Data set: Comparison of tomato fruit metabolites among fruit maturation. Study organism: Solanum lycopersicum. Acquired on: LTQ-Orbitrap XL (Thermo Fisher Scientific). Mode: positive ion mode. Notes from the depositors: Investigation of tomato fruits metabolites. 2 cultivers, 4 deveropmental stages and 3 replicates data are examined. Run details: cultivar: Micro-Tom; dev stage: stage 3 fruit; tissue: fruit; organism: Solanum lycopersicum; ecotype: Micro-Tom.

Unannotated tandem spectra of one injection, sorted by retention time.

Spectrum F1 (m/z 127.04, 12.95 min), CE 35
118.01 1
120.93 1
126.71 100

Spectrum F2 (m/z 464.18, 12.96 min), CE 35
152.73 79
170.83 4
258.48 7
283.39 7
284.35 31
294.66 100
300.49 2
301.66 4
313.10 2
314.17 6
428.71 2
444.85 4
445.45 4
446.17 57
463.92 9

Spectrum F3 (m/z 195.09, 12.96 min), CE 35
194.78 100

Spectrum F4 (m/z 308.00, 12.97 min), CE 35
265.69 2
289.78 1
290.80 1
307.74 100

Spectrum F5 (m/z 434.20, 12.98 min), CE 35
144.76 5
146.70 4
162.60 8
200.77 9
216.85 4
218.85 9
236.78 3
240.66 7
254.72 44
258.64 34
276.65 9
284.69 54
294.69 100
301.87 5
380.35 4
398.37 2
416.14 12
416.75 6
433.82 59

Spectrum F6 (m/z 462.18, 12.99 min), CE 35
281.77 10
299.13 3
299.81 26
443.79 100
461.81 3

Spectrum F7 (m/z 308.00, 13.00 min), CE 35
265.71 2
289.84 1
307.68 100

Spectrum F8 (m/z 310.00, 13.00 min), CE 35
267.68 2
281.75 1
291.77 1
309.66 100

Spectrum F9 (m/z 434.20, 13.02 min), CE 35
144.68 4
146.73 4
158.85 2
162.71 8
200.79 8
216.70 4
218.83 10
230.85 2
236.79 2
240.72 4
254.68 41
258.67 30
276.82 10
284.62 52
294.60 100
301.89 3
380.58 3
416.12 8
416.80 7
433.84 51

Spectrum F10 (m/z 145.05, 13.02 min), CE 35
126.75 1
144.70 100

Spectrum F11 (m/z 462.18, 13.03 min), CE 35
281.85 10
299.65 31
443.77 100
461.86 3

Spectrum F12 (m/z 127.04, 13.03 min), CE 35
126.74 100

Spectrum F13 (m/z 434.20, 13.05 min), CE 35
144.71 5
146.75 3
162.61 8
164.68 2
188.84 2
200.85 9
216.81 5
218.80 10
230.82 2
240.76 5
254.73 43
258.64 32
276.69 11
284.69 56
294.72 100
301.81 5
380.47 2
416.54 14
433.93 52

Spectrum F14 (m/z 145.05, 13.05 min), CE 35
101.90 1
144.71 100

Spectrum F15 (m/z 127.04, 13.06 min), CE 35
111.87 1
126.79 100

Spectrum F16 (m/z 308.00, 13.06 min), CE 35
265.63 2
279.81 1
289.76 1
307.67 100

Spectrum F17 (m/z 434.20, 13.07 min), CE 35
144.73 3
146.78 3
162.65 8
164.71 2
200.83 10
216.79 4
218.70 12
240.77 4
254.71 40
258.14 4
258.78 27
276.72 12
284.64 53
294.63 100
301.84 4
380.64 2
416.39 13
433.84 54

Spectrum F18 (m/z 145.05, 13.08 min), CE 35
126.72 1
144.67 100

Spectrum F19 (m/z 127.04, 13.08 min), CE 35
114.99 1
126.76 100

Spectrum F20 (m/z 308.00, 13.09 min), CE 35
198.04 1
224.76 1
239.76 1
243.99 1
244.74 1
262.19 1
263.03 1
265.66 2
266.71 1
272.07 1
272.74 1
279.84 1
286.99 1
289.82 1
290.79 1
299.14 1
301.99 1
307.65 100

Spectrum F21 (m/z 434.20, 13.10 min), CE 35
144.75 3
146.74 4
162.74 8
164.70 2
200.83 9
216.72 5
218.94 9
240.67 5
254.71 41
258.65 34
276.71 9
284.65 49
294.62 100
301.85 5
380.49 3
415.83 3
416.55 11
433.85 41

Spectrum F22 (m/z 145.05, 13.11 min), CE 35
144.85 100

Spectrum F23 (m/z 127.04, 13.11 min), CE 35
55.02 1
113.90 1
126.82 100

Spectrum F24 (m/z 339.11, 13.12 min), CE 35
146.64 100
320.79 5

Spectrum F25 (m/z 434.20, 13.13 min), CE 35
144.75 3
146.70 4
162.76 8
200.83 8
216.76 5
218.82 10
230.83 2
236.70 2
240.72 5
254.76 41
258.12 4
258.79 29
276.71 10
284.64 50
294.59 100
301.90 4
380.59 2
416.53 14

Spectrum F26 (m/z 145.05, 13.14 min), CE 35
108.86 1
116.89 1
144.76 100

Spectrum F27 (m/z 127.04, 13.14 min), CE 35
126.63 100

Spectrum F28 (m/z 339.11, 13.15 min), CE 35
146.71 100
320.79 5
338.73 18

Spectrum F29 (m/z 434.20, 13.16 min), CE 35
144.67 3
146.70 3
162.74 8
200.77 7
216.81 4
218.78 10
240.70 5
254.64 40
258.65 31
276.57 13
284.62 52
294.71 100
301.77 5
380.62 2
415.70 4
416.51 10
433.84 51

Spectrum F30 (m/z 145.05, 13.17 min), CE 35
96.89 1
108.95 1
144.69 100

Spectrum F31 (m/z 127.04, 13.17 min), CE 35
70.94 1
82.91 1
84.94 1
115.02 1
126.71 100

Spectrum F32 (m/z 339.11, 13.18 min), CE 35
146.69 100
320.78 3

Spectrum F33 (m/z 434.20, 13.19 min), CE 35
144.67 4
146.70 4
162.69 8
200.84 9
216.70 5
218.74 9
236.76 2
240.85 3
254.63 44
258.63 34
276.65 10
283.98 2
284.62 52
294.61 100
301.85 6
370.78 3
380.44 3
415.92 4
416.58 15
433.88 68

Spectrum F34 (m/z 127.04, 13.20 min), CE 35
54.90 100
106.10 88

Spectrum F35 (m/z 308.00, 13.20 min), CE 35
265.62 2
289.76 1
290.77 1
307.70 100

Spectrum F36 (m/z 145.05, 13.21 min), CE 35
114.97 1
144.66 100

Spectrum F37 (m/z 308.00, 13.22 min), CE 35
265.71 2
289.78 1
307.70 100

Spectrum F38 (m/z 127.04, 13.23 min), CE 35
70.88 1
84.88 1
126.74 100

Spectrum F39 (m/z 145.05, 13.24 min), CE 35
126.73 1
144.72 100

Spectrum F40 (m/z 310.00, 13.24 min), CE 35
267.77 2
291.76 1
309.72 100
